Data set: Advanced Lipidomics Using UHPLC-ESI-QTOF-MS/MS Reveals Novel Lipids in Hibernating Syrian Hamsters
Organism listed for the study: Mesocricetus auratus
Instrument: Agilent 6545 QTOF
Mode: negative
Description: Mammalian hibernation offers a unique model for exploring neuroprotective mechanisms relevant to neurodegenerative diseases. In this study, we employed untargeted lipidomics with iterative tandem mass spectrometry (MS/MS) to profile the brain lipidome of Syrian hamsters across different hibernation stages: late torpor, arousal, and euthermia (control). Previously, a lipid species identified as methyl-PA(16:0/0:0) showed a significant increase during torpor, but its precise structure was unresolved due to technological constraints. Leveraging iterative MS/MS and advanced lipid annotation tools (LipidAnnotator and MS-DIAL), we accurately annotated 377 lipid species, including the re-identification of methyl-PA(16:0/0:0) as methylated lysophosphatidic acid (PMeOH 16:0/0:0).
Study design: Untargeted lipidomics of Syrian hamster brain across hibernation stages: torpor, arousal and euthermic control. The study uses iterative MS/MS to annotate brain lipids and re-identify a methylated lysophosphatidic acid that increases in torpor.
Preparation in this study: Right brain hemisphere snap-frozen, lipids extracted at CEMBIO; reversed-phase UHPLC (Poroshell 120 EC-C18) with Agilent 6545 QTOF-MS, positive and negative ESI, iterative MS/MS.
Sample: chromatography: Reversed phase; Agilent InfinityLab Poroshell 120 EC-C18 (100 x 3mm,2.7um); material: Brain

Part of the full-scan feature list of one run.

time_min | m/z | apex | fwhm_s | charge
10.89 | 982.994 | 1.6e3 | 143 | -
10.89 | 1020.551 | 5.0e2 | 10 | -
10.89 | 818.564 | 1.6e3 | 15 | -
10.89 | 938.548 | 9.1e2 | 10 | 1
10.89 | 156.943 | 6.6e2 | 3 | -
10.89 | 101.060 | 5.3e2 | 9 | -
10.89 | 80.963 | 4.9e2 | 16 | -
10.91 | 918.633 | 1.5e3 | 11 | 1
10.92 | 857.550 | 1.1e3 | 11 | -
10.92 | 974.621 | 6.9e2 | 12 | -
10.95 | 65.002 | 7.3e2 | 13 | -
10.96 | 132.923 | 4.9e2 | 29 | -
11.01 | 699.519 | 1.0e3 | 15 | -
11.02 | 805.615 | 2.9e3 | 15 | -
11.04 | 946.626 | 6.8e2 | 10 | -
11.05 | 968.616 | 9.0e2 | 13 | 1
11.07 | 865.540 | 9.5e2 | 11 | 1
11.07 | 946.538 | 8.7e2 | 10 | -
11.08 | 893.642 | 3.2e3 | 8 | -
11.08 | 972.642 | 2.1e3 | 9 | 1
11.08 | 582.369 | 9.0e2 | 17 | -
11.08 | 907.637 | 6.1e2 | 18 | -
11.08 | 1050.619 | 5.6e2 | 12 | 1
11.09 | 443.259 | 7.8e2 | 18 | -
11.09 | 730.538 | 7.5e2 | 9 | -
11.09 | 1028.539 | 6.8e2 | 9 | 1
11.09 | 1054.644 | 5.8e2 | 8 | 1
11.11 | 187.097 | 7.3e2 | 14 | -
11.11 | 844.581 | 5.0e2 | 8 | -
11.13 | 470.278 | 2.1e3 | 24 | -
11.13 | 906.633 | 1.2e3 | 19 | -
11.13 | 887.617 | 1.1e3 | 14 | -
11.13 | 101.060 | 5.2e2 | 18 | -
11.14 | 841.602 | 1.1e3 | 12 | -
11.15 | 126.058 | 1.1e3 | 45 | -
11.15 | 482.298 | 7.1e2 | 12 | 1
11.15 | 80.963 | 6.2e2 | 21 | -
11.17 | 854.578 | 7.4e2 | 8 | 1
11.17 | 79.965 | 5.9e2 | 45 | -
11.17 | 341.269 | 5.1e2 | 54 | -
11.19 | 994.641 | 3.4e3 | 8 | 1
11.19 | 898.677 | 2.9e3 | 8 | 1
11.19 | 1016.622 | 2.5e3 | 8 | 1
11.19 | 934.620 | 2.1e3 | 8 | 1
11.19 | 850.542 | 1.4e3 | 6 | 1
11.19 | 1048.805 | 1.2e3 | 7 | 1
11.19 | 1062.821 | 1.1e3 | 6 | 1
11.19 | 1076.836 | 1.0e3 | 7 | 1
11.19 | 1096.805 | 9.5e2 | 6 | 1
11.19 | 1098.626 | 9.3e2 | 8 | 1
11.19 | 1082.789 | 8.9e2 | 7 | 1
11.19 | 1110.818 | 6.8e2 | 7 | 1
11.19 | 1076.643 | 5.4e2 | 6 | 1
11.21 | 792.554 | 3.5e3 | 8 | 1
11.21 | 870.645 | 3.3e3 | 7 | 1
11.21 | 468.281 | 3.0e3 | 13 | -
11.21 | 96.976 | 1.6e3 | 53 | -
11.21 | 815.619 | 9.2e2 | 8 | -
11.21 | 1140.614 | 8.6e2 | 9 | 1
11.21 | 471.280 | 6.9e2 | 36 | -
11.21 | 869.648 | 6.9e2 | 7 | -
11.21 | 185.081 | 6.7e2 | 28 | -
11.21 | 542.494 | 5.3e2 | 4 | -
11.22 | 874.558 | 9.6e2 | 7 | 1
11.22 | 1054.884 | 9.0e2 | 6 | 1
11.22 | 1498.163 | 7.1e2 | 4 | 1
11.22 | 915.614 | 5.5e2 | 5 | -
11.22 | 892.551 | 5.3e2 | 14 | -
11.22 | 1058.610 | 5.0e2 | 6 | -
11.24 | 956.612 | 3.1e3 | 5 | 1
11.24 | 842.631 | 2.1e3 | 6 | 1
11.24 | 928.584 | 2.0e3 | 5 | 1
11.24 | 881.648 | 1.8e3 | 6 | -
11.24 | 896.661 | 1.8e3 | 5 | 1
11.24 | 924.693 | 1.6e3 | 4 | 1
11.24 | 1042.638 | 1.6e3 | 9 | 1
11.24 | 115.920 | 1.2e3 | 7 | -
11.24 | 776.560 | 9.3e2 | 19 | 1
11.24 | 878.556 | 6.4e2 | 6 | -
11.24 | 822.626 | 6.3e2 | 5 | -
11.24 | 1088.835 | 6.1e2 | 5 | -
11.24 | 1524.179 | 5.5e2 | 4 | 1
11.24 | 880.593 | 4.9e2 | 5 | -
11.26 | 1020.656 | 1.9e3 | 7 | 1
11.26 | 98.026 | 7.4e2 | 16 | -
11.26 | 1124.642 | 5.9e2 | 7 | 1
11.26 | 1166.628 | 5.5e2 | 6 | -
11.26 | 309.173 | 5.5e2 | 21 | -
11.28 | 702.543 | 1.8e3 | 10 | 1
11.28 | 960.635 | 1.5e3 | 7 | 1
11.28 | 685.573 | 8.6e2 | 9 | -
11.28 | 884.773 | 7.1e2 | 7 | -
11.28 | 862.693 | 6.8e2 | 5 | -
11.28 | 648.285 | 5.6e2 | 7 | -
11.28 | 835.530 | 5.0e2 | 6 | -
11.30 | 842.727 | 2.5e3 | 10 | 1
11.30 | 890.549 | 2.4e3 | 12 | 1
11.30 | 856.742 | 2.3e3 | 10 | 1
11.30 | 870.758 | 1.7e3 | 7 | 1
11.30 | 914.549 | 1.5e3 | 7 | 1
